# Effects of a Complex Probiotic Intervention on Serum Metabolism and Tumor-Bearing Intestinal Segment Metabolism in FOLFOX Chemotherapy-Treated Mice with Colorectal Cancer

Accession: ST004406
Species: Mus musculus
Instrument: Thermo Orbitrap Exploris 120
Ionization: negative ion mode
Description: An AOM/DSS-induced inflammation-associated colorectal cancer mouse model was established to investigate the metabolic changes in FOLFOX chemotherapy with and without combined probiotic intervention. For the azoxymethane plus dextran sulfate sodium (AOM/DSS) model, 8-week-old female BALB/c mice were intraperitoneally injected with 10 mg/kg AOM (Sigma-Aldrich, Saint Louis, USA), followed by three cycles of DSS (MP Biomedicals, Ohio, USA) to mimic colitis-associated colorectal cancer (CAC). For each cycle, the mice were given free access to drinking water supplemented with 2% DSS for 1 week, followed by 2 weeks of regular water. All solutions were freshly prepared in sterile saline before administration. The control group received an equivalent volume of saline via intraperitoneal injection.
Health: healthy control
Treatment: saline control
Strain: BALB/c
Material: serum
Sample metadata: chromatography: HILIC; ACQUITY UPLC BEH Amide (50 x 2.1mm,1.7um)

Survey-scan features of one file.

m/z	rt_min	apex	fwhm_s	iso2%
784.001	1.43	2.7e5	29	-
1077.016	1.43	1.9e5	27	-
121.943	1.43	8.9e4	6	-
231.044	1.45	3.9e5	10	-
945.755	1.45	3.0e5	29	-
123.949	1.45	2.2e5	31	-
891.007	1.45	1.9e5	20	-
313.237	1.45	1.4e5	7	-
496.295	1.45	1.1e5	7	-
877.755	1.45	1.0e5	5	-
836.505	1.46	3.3e5	29	-
731.997	1.46	2.5e5	30	-
835.008	1.46	2.1e5	29	-
1024.512	1.46	1.3e5	4	-
1081.509	1.46	1.0e5	8	-
984.670	1.46	9.4e4	6	-
947.004	1.47	4.2e5	29	-
838.503	1.47	3.9e5	28	-
978.013	1.47	2.8e5	29	-
163.039	1.47	2.5e5	15	-
1106.013	1.47	2.1e5	29	-
1051.511	1.47	2.0e5	20	-
906.253	1.47	1.4e5	26	-
1078.262	1.47	1.2e5	20	-
915.512	1.47	1.2e5	17	-
287.089	1.47	1.1e5	6	-
1133.014	1.47	9.0e4	5	-
945.506	1.48	7.4e5	29	43
942.511	1.48	4.3e5	29	-
1014.680	1.48	4.0e5	29	-
1078.513	1.48	2.9e5	28	-
1052.344	1.48	1.9e5	29	-
1185.018	1.48	1.6e5	26	-
919.505	1.48	1.5e5	28	-
867.609	1.48	1.2e5	9	-
902.759	1.48	1.2e5	15	-
1108.007	1.48	9.3e4	8	-
839.581	1.49	9.9e5	14	-
1050.681	1.49	5.5e5	30	-
1016.011	1.49	4.8e5	30	-
837.565	1.49	3.8e5	12	-
917.009	1.49	2.5e5	25	-
944.674	1.49	2.1e5	31	-
1010.263	1.49	2.0e5	19	-
942.760	1.49	2.0e5	28	-
928.339	1.49	2.0e5	29	-
1013.259	1.49	1.7e5	25	-
869.622	1.49	1.4e5	10	-
838.253	1.49	1.3e5	28	-
924.345	1.49	1.2e5	9	-
125.994	1.49	1.2e5	21	-
267.123	1.49	9.2e4	5	-
1050.015	1.50	5.8e5	30	-
1016.677	1.50	5.1e5	30	-
1054.009	1.50	4.3e5	30	-
126.987	1.50	2.7e5	21	-
802.668	1.50	2.5e5	31	-
945.340	1.50	2.0e5	29	-
351.056	1.50	1.9e5	3	-
1031.016	1.50	1.8e5	27	-
929.005	1.50	1.7e5	29	-
551.991	1.50	1.7e5	17	-
1146.766	1.50	1.4e5	10	-
821.001	1.50	1.3e5	14	-
931.508	1.50	1.3e5	13	-
1066.760	1.50	1.2e5	17	-
893.002	1.50	1.2e5	15	-
1065.013	1.50	1.1e5	6	-
1094.014	1.50	1.0e5	8	-
904.011	1.50	8.3e4	5	-
158.033	1.51	1.3e6	5	-
140.009	1.51	9.3e5	5	-
944.508	1.51	7.8e5	29	-
836.006	1.51	7.0e5	31	-
942.012	1.51	3.8e5	30	-
1034.344	1.51	3.3e5	30	-
943.759	1.51	2.7e5	27	-
1170.769	1.51	2.5e5	21	-
1031.681	1.51	2.4e5	30	-
1011.261	1.51	2.2e5	27	-
834.009	1.51	2.2e5	21	-
1005.685	1.51	2.2e5	4	-
1055.339	1.51	2.1e5	30	-
1105.515	1.51	2.1e5	21	-
220.031	1.51	2.1e5	5	-
1079.512	1.51	2.0e5	29	-
800.005	1.51	1.9e5	28	-
1052.512	1.51	1.7e5	28	-
1185.518	1.51	1.6e5	29	-
889.507	1.51	1.6e5	19	-
551.326	1.51	1.5e5	25	-
837.259	1.51	1.5e5	25	-
928.761	1.51	1.4e5	19	-
1013.011	1.51	1.3e5	21	-
731.331	1.51	1.2e5	24	-
1009.267	1.51	1.2e5	21	-
1063.266	1.51	1.1e5	9	-
1003.670	1.51	1.1e5	3	-
1172.516	1.51	9.7e4	8	-
1049.349	1.52	3.2e5	31	-
1035.010	1.52	3.1e5	29	-
1159.015	1.52	2.2e5	9	-
933.255	1.52	2.1e5	28	-
1015.010	1.52	1.8e5	28	-
838.568	1.52	1.8e5	11	-
980.342	1.52	1.6e5	29	-
1091.266	1.52	1.5e5	13	-
766.667	1.52	1.5e5	29	-
1049.515	1.52	1.1e5	10	-
1047.352	1.52	1.1e5	25	-
150.886	1.52	8.5e4	3	-
300.038	1.53	4.5e5	17	-
931.258	1.53	3.2e5	27	-
927.673	1.53	2.1e5	20	-
731.498	1.53	2.0e5	28	-
1065.263	1.53	2.0e5	25	-
1172.766	1.53	1.8e5	23	-
1103.017	1.53	1.7e5	27	-
1118.268	1.53	1.4e5	16	-
1157.019	1.53	1.4e5	22	-
294.178	1.53	1.1e5	9	-
587.327	1.53	1.1e5	8	-
1010.011	1.53	9.7e4	9	-
930.508	1.53	8.7e4	8	-
157.025	1.55	2.5e5	6	-
1104.517	1.55	2.5e5	19	-
838.747	1.55	2.1e5	17	-
1048.018	1.55	2.0e5	29	-
892.004	1.55	1.7e5	28	-
1076.017	1.55	1.5e5	29	-
804.665	1.55	1.0e5	9	-
1183.523	1.55	1.0e5	10	-
1077.515	1.56	2.6e5	27	-
1012.013	1.56	1.9e5	30	-
1090.766	1.56	1.5e5	19	-
1078.763	1.56	1.5e5	6	-
1131.517	1.56	1.5e5	6	-
947.751	1.56	1.4e5	19	-
861.659	1.56	1.2e5	8	-
732.995	1.56	1.0e5	7	-
837.004	1.57	6.1e5	29	-
944.258	1.57	2.9e5	28	-
929.759	1.57	2.1e5	25	-
904.756	1.57	2.0e5	27	-
783.503	1.57	1.8e5	29	-
797.647	1.57	1.7e5	11	-
1160.015	1.57	1.5e5	27	-
1092.761	1.57	1.3e5	23	-
827.582	1.57	1.1e5	5	-
918.255	1.57	8.6e4	7	-
905.600	1.58	3.3e5	9	69
784.501	1.58	1.8e5	28	-
871.686	1.58	1.8e5	9	-
1186.017	1.58	1.4e5	6	-
1089.768	1.58	1.1e5	7	-
94.070	1.58	1.0e5	6	-
211.001	1.58	8.6e4	6	-
606.992	1.58	8.4e4	3	-
833.628	1.59	1.5e6	10	45
783.003	1.59	3.9e5	30	-
94.183	1.59	3.7e5	9	-
305.053	1.59	3.5e5	6	-
921.571	1.59	2.1e5	11	77
93.959	1.59	2.1e5	9	-
919.006	1.59	1.9e5	29	-
1050.515	1.59	1.9e5	28	-
903.588	1.59	1.8e5	10	-
94.294	1.59	1.7e5	10	-
916.010	1.59	1.7e5	27	-
1157.519	1.59	1.7e5	27	-
167.033	1.59	1.5e5	4	-
137.024	1.59	1.2e5	10	-
902.260	1.59	9.3e4	7	-
1011.759	1.60	2.4e5	21	-
946.673	1.60	1.5e5	29	-
1144.267	1.60	1.3e5	27	-
795.637	1.60	1.2e5	7	-
657.997	1.60	1.1e5	5	-
604.994	1.60	1.0e5	5	-
869.673	1.60	9.3e4	3	-
1032.347	1.61	3.1e5	30	-
317.224	1.61	1.9e5	25	-
1174.763	1.61	1.2e5	5	-
832.616	1.61	1.2e5	7	-
824.628	1.62	8.6e4	4	-
978.678	1.63	3.6e5	30	-
1048.684	1.63	2.4e5	29	-
1020.005	1.63	1.2e5	8	-
902.759	1.63	1.1e5	3	-
1054.344	1.63	1.1e5	5	-
944.757	1.66	2.6e5	29	-
315.208	1.66	2.4e5	21	-
730.999	1.66	2.3e5	29	-
1144.767	1.66	1.6e5	29	-
222.025	1.67	5.2e5	3	-
1105.015	1.67	2.6e5	27	-
943.260	1.67	2.2e5	30	-
319.239	1.67	1.8e5	19	-
933.753	1.67	1.3e5	28	-
172.097	1.68	1.9e6	4	-
514.282	1.68	1.5e6	3	-
202.108	1.68	1.3e6	3	-
117.055	1.68	7.9e5	3	-
81.947	1.68	7.7e5	6	-
461.325	1.68	5.3e5	3	-
162.022	1.68	4.7e5	3	-
918.007	1.68	2.8e5	28	-
1172.268	1.68	2.5e5	23	-
904.256	1.68	2.4e5	11	-
128.035	1.69	1.9e6	13	-
220.064	1.69	1.9e6	3	-
221.029	1.69	1.6e6	3	-
82.060	1.69	1.5e6	3	-
655.423	1.69	1.5e6	3	-
110.898	1.69	1.3e6	3	-
579.388	1.69	1.0e6	3	-
71.014	1.69	7.9e5	3	-
443.255	1.69	7.2e5	8	-
361.201	1.69	6.9e5	5	-
273.170	1.69	6.6e5	3	-
186.076	1.69	6.5e5	3	-
149.045	1.69	4.4e5	3	-
197.021	1.69	2.7e5	33	-
108.901	1.70	1.8e6	3	-
779.581	1.70	1.6e6	3	31
761.536	1.70	1.4e6	3	-
228.042	1.70	1.4e6	3	-
215.032	1.70	1.3e6	7	-
817.596	1.70	1.1e6	3	-
85.063	1.70	8.8e5	3	-
777.565	1.70	8.6e5	3	-
74.024	1.70	8.4e5	3	-
884.531	1.70	8.0e5	4	-
287.089	1.70	8.0e5	3	-
820.555	1.70	7.3e5	7	-
789.566	1.70	7.1e5	3	-
332.076	1.70	7.1e5	3	-
749.533	1.70	6.5e5	5	-
217.029	1.70	6.1e5	5	-
144.045	1.70	6.0e5	3	-
874.665	1.70	5.6e5	5	-
165.837	1.70	5.5e5	3	-
296.099	1.70	5.4e5	7	-
163.840	1.70	5.3e5	3	-
825.521	1.70	5.1e5	3	-
303.011	1.70	5.1e5	5	-
84.839	1.70	4.6e5	3	-
157.061	1.70	4.5e5	5	-
231.027	1.70	4.3e5	5	-
137.986	1.70	4.0e5	3	-
807.613	1.70	3.9e5	3	-
85.175	1.70	3.8e5	3	-
289.086	1.70	3.4e5	3	-
849.431	1.70	3.2e5	3	-
99.045	1.70	3.2e5	3	-
337.118	1.70	2.9e5	3	-
896.583	1.70	2.9e5	4	-
105.019	1.70	2.8e5	11	-
372.084	1.70	2.8e5	3	-
847.435	1.70	2.7e5	4	-
822.561	1.70	2.6e5	3	-
271.154	1.70	2.5e5	3	-
295.190	1.70	2.3e5	3	-
147.066	1.70	2.0e5	3	-
228.027	1.71	1.8e6	5	-
82.170	1.71	1.7e6	6	-
191.019	1.71	1.2e6	5	-
136.891	1.71	1.0e6	4	-
311.222	1.71	1.0e6	5	-
790.570	1.71	9.8e5	5	-
883.617	1.71	9.0e5	5	-
81.724	1.71	8.3e5	6	-
227.043	1.71	8.2e5	5	-
823.520	1.71	8.2e5	4	-
793.479	1.71	8.1e5	5	-
82.282	1.71	7.9e5	6	-
119.946	1.71	6.6e5	4	-
839.494	1.71	6.5e5	4	78
809.451	1.71	6.1e5	5	-
122.975	1.71	5.9e5	7	-
421.112	1.71	5.7e5	3	-
75.008	1.71	5.6e5	14	-
230.024	1.71	5.5e5	5	-
165.019	1.71	5.2e5	3	-
805.603	1.71	5.2e5	7	-
226.995	1.71	5.1e5	5	-
715.571	1.71	5.0e5	4	-
81.836	1.71	3.5e5	6	-
614.393	1.71	3.4e5	3	-
226.011	1.71	3.4e5	5	-
85.029	1.71	3.2e5	13	-
739.463	1.71	3.1e5	4	-
781.479	1.71	3.1e5	6	-
116.035	1.71	3.0e5	12	-
248.092	1.71	2.8e5	7	-
713.559	1.71	2.8e5	3	-
175.024	1.71	2.7e5	3	-
323.221	1.71	2.5e5	6	-
142.050	1.71	2.3e5	7	-
121.943	1.71	2.2e5	5	-
214.995	1.71	2.2e5	5	-
88.388	1.71	1.8e5	3	-
659.054	1.71	1.6e5	36	-
163.060	1.72	1.5e6	4	-
112.985	1.72	1.2e6	14	-
373.149	1.72	1.1e6	3	-
279.134	1.72	8.6e5	3	-
298.069	1.72	8.0e5	13	-
283.986	1.72	6.9e5	3	-
822.510	1.72	6.7e5	7	-
617.270	1.72	6.4e5	12	-
685.524	1.72	6.2e5	7	-
84.951	1.72	6.1e5	6	-
838.482	1.72	5.2e5	5	-
132.867	1.72	4.2e5	13	-
200.032	1.72	4.1e5	9	-
163.039	1.72	3.4e5	5	-
240.035	1.72	3.3e5	13	-
923.591	1.72	3.0e5	5	-
294.178	1.72	3.0e5	14	-
236.104	1.72	2.9e5	15	-
116.972	1.72	2.9e5	10	-
329.151	1.72	2.8e5	13	-
857.671	1.72	2.7e5	4	-
167.034	1.72	2.6e5	3	-
229.040	1.72	2.5e5	7	-
485.091	1.72	2.5e5	7	-
251.095	1.72	2.5e5	12	-
198.016	1.72	2.2e5	5	-
815.627	1.72	2.2e5	3	-
817.641	1.72	1.7e5	3	-
546.390	1.72	1.7e5	3	-
871.687	1.73	1.1e6	9	16
275.103	1.73	7.5e5	3	-
496.245	1.73	5.6e5	12	-
869.670	1.73	4.6e5	5	-
192.958	1.73	3.4e5	11	-
593.370	1.73	2.6e5	3	-
843.658	1.73	2.3e5	4	-
869.601	1.73	1.9e5	3	-
80.503	1.73	1.6e5	4	-
281.238	1.73	1.6e5	3	-
688.542	1.74	1.7e6	7	-
415.159	1.74	1.5e6	3	-
775.594	1.74	1.0e6	5	-
129.055	1.74	6.8e5	16	-
577.299	1.74	4.4e5	5	-
861.547	1.74	4.3e5	5	-
80.391	1.74	3.8e5	7	-
335.100	1.74	3.8e5	5	-
835.511	1.74	3.7e5	5	-
87.045	1.74	3.4e5	6	-
237.060	1.74	2.8e5	11	-
744.563	1.74	2.7e5	3	-
133.050	1.74	2.6e5	9	-
901.542	1.74	2.3e5	12	-
138.019	1.74	1.9e5	6	-
180.033	1.75	1.5e6	3	-
182.075	1.75	1.5e6	3	-
84.732	1.75	1.3e6	5	-
214.027	1.75	1.2e6	3	-
134.061	1.75	1.2e6	3	-
219.058	1.75	9.8e5	3	-
572.347	1.75	9.6e5	7	-
819.538	1.75	9.2e5	5	-
721.381	1.75	6.6e5	3	-
816.573	1.75	4.7e5	12	-
216.024	1.75	4.3e5	3	-
179.988	1.75	4.1e5	13	-
866.599	1.75	3.8e5	3	-
236.008	1.75	3.7e5	3	-
221.055	1.75	3.0e5	3	-
227.201	1.75	3.0e5	12	-
875.667	1.75	2.7e5	7	-
660.258	1.75	2.2e5	5	-
325.183	1.75	1.8e5	9	-
676.233	1.75	1.4e5	5	-
176.038	1.77	1.9e6	3	-
188.092	1.77	1.3e6	3	-
189.058	1.77	1.3e6	3	-
181.086	1.77	1.3e6	3	-
303.144	1.77	1.1e6	3	-
843.580	1.77	8.8e5	5	-
701.412	1.77	7.4e5	3	-
706.444	1.77	6.3e5	3	-
139.092	1.77	5.2e5	3	-
84.396	1.77	4.6e5	5	-
184.097	1.77	4.4e5	3	-
821.538	1.77	3.8e5	3	-
84.843	1.77	3.4e5	5	-
936.595	1.77	2.7e5	5	-
595.383	1.77	2.4e5	4	-
520.375	1.77	2.1e5	5	-
187.037	1.77	1.9e5	4	-
750.538	1.78	1.3e6	7	-
177.040	1.78	6.6e5	13	-
162.022	1.78	4.3e5	3	-
859.556	1.78	4.0e5	4	-
83.063	1.78	3.5e5	5	-
130.087	1.78	3.4e5	6	-
